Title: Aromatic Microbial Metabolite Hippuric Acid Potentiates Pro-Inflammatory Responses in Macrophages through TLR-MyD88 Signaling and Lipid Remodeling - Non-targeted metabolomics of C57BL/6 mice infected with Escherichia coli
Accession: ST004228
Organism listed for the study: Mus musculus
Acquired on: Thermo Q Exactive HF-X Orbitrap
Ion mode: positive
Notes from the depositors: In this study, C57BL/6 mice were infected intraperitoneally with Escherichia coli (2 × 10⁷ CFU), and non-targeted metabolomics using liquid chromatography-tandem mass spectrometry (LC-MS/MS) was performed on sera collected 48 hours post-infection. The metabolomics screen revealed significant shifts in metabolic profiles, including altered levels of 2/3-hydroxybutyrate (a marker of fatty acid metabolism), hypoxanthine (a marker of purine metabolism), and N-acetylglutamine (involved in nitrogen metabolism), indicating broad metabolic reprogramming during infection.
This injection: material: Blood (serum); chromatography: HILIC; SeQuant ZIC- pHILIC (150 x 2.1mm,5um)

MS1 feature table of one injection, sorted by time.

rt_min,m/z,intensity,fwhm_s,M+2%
3.91,129.0549,1.0e5,19,-
3.92,212.0898,4.2e5,74,-
3.92,69.0701,1.3e5,60,-
3.96,167.1475,1.2e5,16,-
3.98,312.3629,3.2e5,43,-
4.00,152.1285,5.1e6,20,-
4.02,88.0396,1.1e5,47,-
4.02,182.1181,1.1e5,17,-
4.02,284.2225,1.0e5,14,-
4.04,140.0111,1.9e5,84,-
4.04,337.2602,1.3e5,31,-
4.04,121.0651,1.1e5,26,-
4.06,124.0972,2.7e6,30,-
4.06,136.0622,1.5e5,33,-
4.06,515.4136,1.0e5,23,-
4.08,105.0701,1.8e5,27,-
4.08,126.1029,1.3e5,69,-
4.08,447.3476,1.1e5,54,-
4.09,538.1632,1.7e5,91,-
4.09,464.1443,1.2e5,36,-
4.09,268.1549,1.1e5,51,-
4.11,61.0400,2.3e6,17,-
4.11,155.1183,1.4e5,162,-
4.13,212.0901,4.0e5,15,-
4.13,124.0873,2.0e5,57,-
4.13,181.0863,1.2e5,49,-
4.13,97.1015,1.1e5,10,-
4.13,376.2335,1.1e5,15,-
4.15,122.0815,3.6e6,36,-
4.15,86.0967,1.1e5,18,-
4.17,258.1705,1.0e6,17,-
4.17,114.0938,1.8e5,16,-
4.19,210.1342,6.4e5,30,-
4.21,212.1057,1.5e5,27,-
4.21,186.1130,1.1e5,28,-
4.25,104.0739,1.5e5,12,-
4.25,473.1928,1.4e5,19,-
4.25,240.1712,1.1e5,65,-
4.25,98.0967,1.1e5,19,-
4.26,345.0875,5.8e5,25,-
4.26,317.1001,4.0e5,18,-
4.26,200.1730,1.5e5,141,-
4.28,611.1852,1.3e5,78,-
4.28,251.0006,1.2e5,92,-
4.28,129.0549,1.2e5,28,-
4.30,284.3317,1.4e5,32,-
4.30,149.0965,1.3e5,64,-
4.32,716.4762,1.6e5,23,-
4.34,114.0940,1.6e5,24,-
4.34,201.1127,1.3e5,70,-
4.34,377.2634,1.1e5,27,-
4.36,135.0989,1.1e5,12,-
4.38,263.2374,1.2e5,23,-
4.40,382.2011,1.0e5,17,-
4.42,105.0697,1.7e5,8,-
4.42,279.2324,1.4e5,158,-
4.42,132.0659,1.4e5,33,-
4.42,204.0880,1.3e5,76,-
4.42,208.1913,1.1e5,127,-
4.43,131.0859,1.2e5,31,-
4.43,111.0920,1.2e5,32,-
4.45,118.0866,3.7e6,65,-
4.45,124.0972,2.7e6,16,-
4.45,212.0899,4.7e5,30,-
4.45,155.1111,3.8e5,19,-
4.45,268.1564,1.8e5,18,-
4.45,147.1132,1.1e5,31,-
4.47,173.0813,1.5e6,22,-
4.47,348.0969,1.4e5,12,-
4.49,258.0816,1.8e6,24,-
4.49,159.0632,9.5e5,16,-
4.49,137.0830,5.5e5,3,-
4.49,257.0851,4.8e5,25,-
4.49,102.0634,3.2e5,16,-
4.49,263.0369,3.1e5,19,-
4.49,112.0760,2.7e5,25,-
4.49,82.0654,2.1e5,31,-
4.49,283.1658,1.3e5,84,-
4.49,227.1646,1.2e5,16,-
4.49,149.0272,1.1e5,28,-
4.51,71.0494,1.3e6,18,-
4.51,401.1448,2.4e5,15,-
4.51,407.0964,1.4e5,12,-
4.51,297.2429,1.0e5,33,-
4.53,302.1262,2.2e5,12,-
4.53,299.1706,1.8e5,16,-
4.53,528.2635,1.2e5,7,-
4.55,119.0706,5.1e6,18,-
4.55,122.0815,2.9e6,5,-
4.55,83.0494,2.8e6,11,-
4.55,160.0972,8.2e5,20,-
4.55,383.2078,3.6e5,14,-
4.55,295.1563,1.9e5,26,-
4.55,245.1196,1.8e5,14,-
4.55,105.0692,1.7e5,23,-
4.55,324.1636,1.6e5,20,-
4.57,280.1443,1.4e6,14,-
4.57,384.2040,1.3e6,15,-
4.57,303.1226,9.4e5,14,-
4.57,423.1835,7.4e5,84,-
4.57,263.1301,6.3e5,16,-
4.57,297.1708,4.3e5,17,-
4.57,312.1828,4.0e5,22,-
4.57,127.0757,3.7e5,24,-
4.57,425.2001,3.4e5,12,-
4.57,336.0587,1.9e5,24,-
4.57,487.1816,1.4e5,15,-
4.57,266.1410,1.3e5,18,-
4.57,311.1863,1.3e5,19,-
4.59,298.1672,1.9e6,15,-
4.59,83.0606,1.5e6,84,-
4.59,402.1410,4.6e5,18,-
4.59,488.1778,2.2e5,18,-
4.59,137.0781,2.2e5,8,-
4.59,262.1337,1.6e5,15,-
4.59,218.0827,1.2e5,18,-
4.59,167.1476,1.1e5,22,-
4.59,538.1634,1.1e5,6,-
4.60,83.0494,2.7e6,9,-
4.60,344.1183,1.9e5,22,-
4.60,356.1549,1.7e5,23,-
4.60,342.1699,1.4e5,36,-
4.60,451.2463,1.1e5,9,-
4.62,239.1065,3.3e6,35,-
4.62,122.0815,3.1e6,5,-
4.62,173.0813,1.4e6,18,-
4.62,349.0932,2.4e5,16,-
4.62,424.2035,1.5e5,11,-
4.62,241.1022,1.3e5,28,-
4.62,337.2602,1.2e5,44,-
4.62,255.1443,1.2e5,20,-
4.62,341.0143,1.1e5,15,-
4.64,261.0883,2.1e5,23,-
4.64,212.1212,1.4e5,24,-
4.66,58.0653,1.2e5,19,-
4.66,100.0396,1.2e5,20,-
4.68,240.1097,2.5e5,34,-
4.68,241.2164,1.1e5,7,-
4.70,122.0815,3.1e6,5,-
4.70,200.1650,1.3e5,81,-
4.70,278.2482,1.1e5,81,-
4.72,86.0603,1.9e6,14,-
4.72,212.0989,8.9e5,3,-
4.72,60.0447,3.8e5,214,-
4.72,159.0655,2.0e5,42,-
4.72,81.0173,1.1e5,16,-
4.76,212.0705,1.5e5,65,-
4.76,69.0701,1.2e5,41,-
4.76,137.0462,1.1e5,17,-
4.77,61.0400,2.0e6,36,-
4.77,212.0908,4.9e5,20,-
4.79,113.0349,1.1e5,9,-
4.79,200.1286,1.0e5,23,-
4.81,136.0640,2.1e5,12,-
4.81,265.1803,1.2e5,25,-
4.81,182.1908,1.0e5,26,-
4.81,714.4697,1.0e5,29,-
4.83,152.1285,5.3e6,42,-
4.83,122.0815,3.6e6,8,-
4.83,124.0972,3.1e6,24,-
4.83,172.1336,2.0e6,41,-
4.83,342.2028,5.7e5,249,-
4.83,200.2014,2.6e5,189,-
4.83,186.1857,1.0e5,19,-
4.85,263.0819,2.0e5,73,-
4.85,137.0253,1.2e5,42,-
4.85,76.0759,1.0e5,14,-
4.87,91.0545,2.1e6,53,-
4.87,212.1284,1.2e5,20,-
4.89,217.1076,5.3e6,25,-
4.89,212.0992,7.2e5,6,-
4.89,212.1053,2.1e5,19,-
4.89,214.1265,1.1e5,8,-
4.89,150.0635,1.0e5,24,-
4.93,371.3161,2.0e5,59,-
4.93,538.1634,1.2e5,40,-
4.93,240.1711,1.2e5,67,-
4.93,269.2117,1.1e5,8,-
4.94,532.4402,1.4e5,61,-
4.96,327.0785,1.7e5,56,-
4.98,283.1656,1.2e5,37,-
4.98,181.0863,1.2e5,14,-
4.98,135.1050,1.1e5,12,-
5.00,318.1552,1.2e5,18,-
5.00,301.2055,1.2e5,19,-
5.02,98.0967,1.0e5,40,-
5.04,89.0600,1.8e6,11,-
5.06,159.0655,1.9e5,9,-
5.06,313.9837,1.6e5,103,-
5.08,137.0812,3.2e6,37,-
5.08,61.0400,2.1e6,25,-
5.08,86.0602,1.8e6,43,-
5.08,136.0638,1.7e5,6,-
5.08,217.1803,1.7e5,26,-
5.08,192.1235,1.2e5,81,-
5.08,150.1282,1.1e5,18,-
5.10,122.0815,3.8e6,24,-
5.10,73.0650,1.8e6,215,-
5.10,100.0760,1.5e6,22,-
5.10,191.1799,1.9e5,208,-
